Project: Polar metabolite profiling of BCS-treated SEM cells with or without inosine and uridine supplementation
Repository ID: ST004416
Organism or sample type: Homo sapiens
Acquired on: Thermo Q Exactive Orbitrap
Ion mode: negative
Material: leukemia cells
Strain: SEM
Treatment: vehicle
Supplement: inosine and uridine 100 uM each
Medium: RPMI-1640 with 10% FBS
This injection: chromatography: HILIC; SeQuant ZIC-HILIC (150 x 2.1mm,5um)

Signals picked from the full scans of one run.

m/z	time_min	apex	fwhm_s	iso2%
131.036	8.27	1.7e6	26	-
175.088	8.29	1.4e7	6	-
360.046	8.29	7.8e6	39	-
174.961	8.29	6.5e6	8	-
113.026	8.29	6.0e6	30	-
71.014	8.29	4.8e6	10	-
393.013	8.29	1.8e6	16	-
351.057	8.31	1.3e8	29	-
177.030	8.31	4.9e7	15	-
175.036	8.31	1.2e7	26	-
175.050	8.31	4.5e6	18	-
353.062	8.31	4.2e6	28	-
86.001	8.31	2.9e6	7	-
175.034	8.33	3.1e7	29	-
175.032	8.33	2.6e7	28	-
176.137	8.33	1.7e6	22	-
197.987	8.34	3.1e7	59	-
175.001	8.36	2.9e6	13	-
127.005	8.38	1.1e7	19	-
157.015	8.38	2.0e6	19	-
175.020	8.40	9.9e7	5	-
175.018	8.40	3.7e7	14	-
175.002	8.44	2.6e6	9	-
175.052	8.44	1.9e6	10	-
534.123	8.46	1.5e7	14	6
146.047	8.50	4.4e7	13	-
199.983	8.52	1.7e6	47	-
406.009	8.54	5.4e6	11	-
155.000	8.54	3.0e6	36	-
323.062	8.55	2.0e6	18	-
138.021	8.55	2.0e6	37	-
128.037	8.57	6.2e6	21	-
174.966	8.57	4.9e6	7	-
182.010	8.57	3.6e6	44	-
229.977	8.57	3.2e6	15	-
321.046	8.57	1.9e6	25	-
408.059	8.57	1.6e6	15	-
129.021	8.59	1.4e7	54	-
277.056	8.59	5.8e6	38	-
174.042	8.59	5.5e6	14	-
182.059	8.59	2.1e6	30	-
368.055	8.63	2.5e6	47	-
175.019	8.67	4.2e6	22	-
87.009	8.69	7.1e6	14	-
96.970	8.69	2.2e6	32	-
506.058	8.71	6.0e6	16	8
503.054	8.73	2.9e7	15	7
153.998	8.73	1.8e7	18	-
304.061	8.73	1.4e7	15	7
307.065	8.73	3.0e6	14	-
132.032	8.75	1.6e6	16	-
75.009	8.80	4.0e6	6	-
99.009	8.82	2.8e6	7	-
171.008	8.84	2.3e6	13	-
461.074	8.84	1.7e6	30	-
375.038	8.86	1.7e7	30	-
435.078	8.86	7.2e6	17	-
374.042	8.86	4.5e6	35	-
94.981	8.86	3.5e6	33	-
75.009	8.88	5.6e6	6	-
175.019	8.88	2.1e6	13	-
75.009	8.94	4.7e6	5	-
393.048	8.98	8.1e6	27	3
367.052	9.00	1.8e7	49	-
392.052	9.00	2.0e6	25	-
385.062	9.03	1.1e7	33	3
87.009	9.05	1.3e7	9	-
302.534	9.05	2.0e6	17	-
339.057	9.07	4.8e6	16	-
606.075	9.09	1.2e7	15	5
135.032	9.09	4.0e6	8	-
426.022	9.13	1.9e6	24	-
135.031	9.15	4.2e6	6	-
101.025	9.15	4.1e6	12	-
85.029	9.17	3.4e6	6	-
117.021	9.17	2.4e6	32	-
83.014	9.17	1.8e6	3	-
87.009	9.21	2.2e7	8	-
71.014	9.25	2.0e6	5	-
75.009	9.25	1.8e6	6	-
411.048	9.25	1.5e6	22	-
409.043	9.26	4.1e7	23	-
391.033	9.26	1.9e7	25	-
408.047	9.26	1.1e7	23	-
426.057	9.26	6.1e6	24	-
101.025	9.26	5.9e6	7	-
390.036	9.26	5.4e6	24	-
130.024	9.26	3.6e6	23	-
426.955	9.28	1.6e6	44	-
94.981	9.30	3.9e6	12	-
191.021	9.32	9.8e7	24	-
209.031	9.32	3.4e7	22	2
427.054	9.32	2.7e7	23	-
383.047	9.32	9.9e6	20	-
165.042	9.32	8.4e6	27	-
410.047	9.32	5.8e6	24	-
148.035	9.32	4.4e6	23	-
392.036	9.32	2.6e6	27	-
147.031	9.34	8.2e7	24	-
129.021	9.34	6.5e7	21	1
87.009	9.34	2.6e7	17	1
401.057	9.34	1.6e7	17	4
111.010	9.34	1.2e7	27	1
419.068	9.34	1.1e7	18	-
101.025	9.34	5.9e6	5	-
85.029	9.34	5.2e6	13	2
341.073	9.34	2.8e6	34	-
83.014	9.34	2.6e6	20	-
89.024	9.34	1.6e6	20	-
99.009	9.36	8.2e6	27	-
75.009	9.38	7.8e6	6	-
85.030	9.40	4.4e6	13	-
277.943	9.42	6.9e6	19	-
145.016	9.42	4.9e6	46	-
105.020	9.42	3.0e6	7	-
101.025	9.44	5.1e6	16	-
163.026	9.46	1.7e7	17	1
75.009	9.46	9.8e6	13	-
207.015	9.48	1.6e7	17	-
425.038	9.48	1.3e7	17	-
407.028	9.48	1.2e7	17	-
424.042	9.48	3.5e6	17	-
406.031	9.48	3.3e6	17	-
87.009	9.59	9.3e6	14	-
94.981	9.59	4.0e6	58	-
85.030	9.63	1.6e6	18	-
175.026	9.73	1.4e8	5	1
115.005	9.73	4.9e6	11	-
99.009	9.75	2.0e6	13	-
377.017	9.79	4.2e6	14	3
395.027	9.79	3.9e6	14	3
333.027	9.79	2.7e6	11	3
351.038	9.79	2.6e6	12	3
319.012	9.81	1.8e6	9	-
133.016	9.83	2.3e7	13	1
105.020	9.83	6.8e6	18	-
349.022	9.83	2.4e6	16	-
177.005	9.83	1.7e6	15	-
179.057	9.85	1.3e7	16	1
115.005	9.90	3.6e6	6	-
361.022	9.90	3.3e6	15	-
393.012	9.94	5.1e6	18	4
170.995	9.94	1.6e6	12	-
137.035	10.02	2.5e6	6	-
135.025	10.04	1.8e6	6	-
422.026	10.08	5.1e7	28	-
437.019	10.08	3.2e6	31	6
135.031	10.10	3.3e8	21	1
207.015	10.12	8.1e7	19	2
423.022	10.14	2.1e8	28	3
565.049	10.14	6.1e6	14	4
415.037	10.14	3.3e6	20	-
135.037	10.14	2.5e6	22	-
456.993	10.16	3.0e6	21	-
135.026	10.18	2.3e6	17	-
735.982	10.18	1.7e6	21	25
527.957	10.25	4.3e6	23	14
263.475	10.25	3.4e6	21	-
505.988	10.27	1.0e7	21	-
379.033	10.29	4.3e6	34	-
363.038	10.35	3.5e6	26	-
129.021	10.49	2.6e6	19	-
119.000	10.64	5.2e6	15	-
335.007	10.64	4.6e6	14	3
94.981	10.64	4.0e6	92	-
391.033	10.70	1.9e6	24	-
335.043	10.84	2.9e6	20	-
119.000	10.88	1.5e6	13	-
267.036	10.90	2.3e6	17	3
424.042	10.90	1.8e6	12	-
88.988	10.92	1.1e7	5	-
425.038	10.92	7.5e6	12	-
209.031	10.94	6.7e6	17	2
147.031	10.94	1.8e6	228	-
165.042	10.96	1.1e7	17	1
88.988	11.00	3.1e7	4	-
304.996	11.00	5.0e6	12	3
307.011	11.02	4.2e6	13	-
88.988	11.06	4.0e7	11	1
220.940	11.08	6.1e6	14	4
298.917	11.08	2.5e6	12	-
88.988	11.20	2.2e7	7	-
96.960	11.20	3.2e6	7	-
205.000	11.24	1.9e6	15	-
96.960	11.28	4.2e6	5	-
409.043	11.28	2.8e6	26	4
191.021	11.42	1.8e7	21	2
482.961	11.42	5.5e6	19	4
391.033	11.42	2.0e6	30	-
504.930	11.44	2.2e6	20	16
154.016	11.48	3.0e6	20	-
381.048	11.77	9.0e6	18	4
363.038	11.77	5.0e6	21	-
124.000	11.77	4.2e6	5	-
380.052	11.77	2.3e6	18	-
129.021	11.87	5.8e6	12	-
173.010	11.89	5.7e6	17	-
110.992	11.89	1.8e6	17	-
152.990	11.91	6.1e6	17	4
94.981	11.91	4.0e6	17	-
